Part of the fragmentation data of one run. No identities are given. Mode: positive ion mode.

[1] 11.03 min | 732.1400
-----
366.240,0.16
389.259,0.19
395.259,0.17
395.759,0.14
409.275,0.17
424.783,0.12
438.299,0.19
447.302,0.16
453.302,0.13
460.810,0.13
467.322,0.17
482.326,0.17
482.827,0.13
496.341,0.16
593.407,0.12
651.445,0.18
679.479,0.15
686.819,0.80
687.153,1.00
687.487,0.71
687.820,0.30
688.152,0.38
-----

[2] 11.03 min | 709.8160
-----
174.077,0.06
314.221,0.06
322.210,0.07
402.765,0.06
433.276,0.07
447.295,0.07
466.803,0.06
648.964,0.06
667.503,0.07
686.818,0.75
687.154,1.00
687.487,0.49
687.817,0.30
688.145,0.16
692.913,0.07
706.164,0.18
706.501,0.13
706.824,0.15
707.171,0.10
707.979,0.08
708.246,0.07
708.294,0.06
-----

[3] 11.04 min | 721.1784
-----
99.082,0.04
215.148,0.05
219.168,0.04
343.215,0.05
373.251,0.07
408.262,0.05
429.285,0.06
431.291,0.04
448.311,0.04
460.317,0.04
467.324,0.05
467.822,0.07
518.352,0.04
549.365,0.04
554.889,0.07
563.394,0.05
621.436,0.07
667.797,0.04
685.725,0.04
701.493,0.08
702.160,0.06
721.178,1.00
-----

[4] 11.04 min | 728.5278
-----
115.079,0.41
361.232,0.35
373.247,0.29
380.254,0.29
409.278,0.37
444.300,0.36
453.303,0.34
460.314,0.40
467.327,0.36
487.341,0.31
496.332,0.55
511.344,0.50
511.846,0.48
518.858,0.33
583.407,0.35
621.445,0.36
686.818,0.77
687.154,1.00
687.488,0.41
687.801,0.29
702.174,0.38
702.824,0.37
-----

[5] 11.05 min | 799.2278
-----
115.084,0.11
157.125,0.10
186.143,0.10
380.756,0.11
381.236,0.10
389.261,0.09
403.258,0.11
417.777,0.10
424.279,0.11
439.803,0.11
449.298,0.12
453.302,0.11
461.296,0.10
578.385,0.09
584.406,0.14
686.819,0.17
687.153,0.20
687.474,0.10
687.814,0.12
750.534,0.14
751.187,0.19
799.230,1.00
-----

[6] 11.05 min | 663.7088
-----
88.050,0.14
108.089,0.17
166.090,0.22
174.112,0.15
175.135,0.17
260.197,0.17
358.240,0.16
377.223,0.15
389.264,0.16
408.776,0.16
438.296,0.21
447.301,0.14
505.346,0.15
548.351,0.15
555.368,0.19
593.406,0.17
605.070,0.16
610.088,0.15
612.439,0.19
612.931,0.22
640.416,0.22
663.702,1.00
-----

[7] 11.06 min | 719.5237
-----
117.093,0.44
186.129,0.56
342.228,0.36
365.242,0.35
371.252,0.37
380.254,0.65
389.257,0.45
409.272,0.35
431.293,1.00
448.307,0.38
460.307,0.46
467.313,0.60
489.331,0.73
491.330,0.39
496.342,0.44
496.851,0.37
563.385,0.37
575.889,0.38
621.433,0.50
636.430,0.42
685.708,0.39
716.505,0.46
-----

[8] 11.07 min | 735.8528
-----
117.093,0.03
337.215,0.02
361.233,0.02
389.261,0.03
395.262,0.02
409.773,0.02
424.282,0.05
424.784,0.02
431.288,0.03
438.299,0.02
447.307,0.03
453.304,0.03
467.320,0.02
505.349,0.03
511.343,0.03
540.365,0.03
621.431,0.02
686.819,0.05
687.155,0.05
687.489,0.06
687.834,0.02
735.853,1.00
-----

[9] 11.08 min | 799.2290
-----
151.094,0.06
374.733,0.08
380.256,0.05
388.261,0.05
388.754,0.05
461.308,0.06
475.316,0.07
490.823,0.08
496.323,0.08
519.347,0.06
519.853,0.06
548.365,0.07
612.447,0.08
687.152,0.11
687.488,0.05
709.498,0.05
735.513,0.14
735.852,0.06
750.526,0.10
750.864,0.07
751.182,0.07
799.228,1.00
-----

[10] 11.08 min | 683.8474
-----
117.094,0.36
175.138,0.29
186.128,0.33
233.180,0.34
331.217,0.32
351.235,0.34
371.248,0.47
380.255,0.77
389.262,0.75
409.276,0.82
409.779,0.46
438.298,0.88
438.797,0.28
447.304,1.00
467.321,0.79
467.824,0.59
496.343,0.62
496.844,0.33
505.347,0.57
563.389,0.32
621.434,0.42
679.479,0.47
-----

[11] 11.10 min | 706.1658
-----
117.093,0.08
157.118,0.06
175.137,0.05
186.133,0.06
379.249,0.07
389.261,0.10
409.277,0.10
438.303,0.10
467.326,0.07
496.330,0.06
496.867,0.08
505.337,0.06
525.408,0.06
621.437,0.06
679.480,0.07
686.818,0.15
687.149,0.12
687.486,0.13
687.816,0.08
688.163,0.07
702.496,0.07
706.166,1.00
-----

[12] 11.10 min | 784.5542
-----
186.129,0.04
373.242,0.04
389.257,0.06
463.304,0.04
467.315,0.04
468.318,0.04
497.838,0.04
507.341,0.04
518.347,0.06
547.376,0.04
563.888,0.05
569.899,0.04
621.440,0.04
679.479,0.04
686.822,0.07
721.177,0.04
735.520,0.11
735.854,0.14
736.196,0.09
736.521,0.05
736.853,0.04
784.552,1.00
-----

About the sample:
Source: Mus musculus
Instrument: maXis
Study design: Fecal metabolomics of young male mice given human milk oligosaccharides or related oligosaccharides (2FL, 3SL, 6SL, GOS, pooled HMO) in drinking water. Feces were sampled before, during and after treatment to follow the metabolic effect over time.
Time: day after treatment: d15
Method: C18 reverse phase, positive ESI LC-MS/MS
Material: feces
Treatment: drinking water only (control)
Treatment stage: Post-treatment
Keywords: Metabolomics
MassIVE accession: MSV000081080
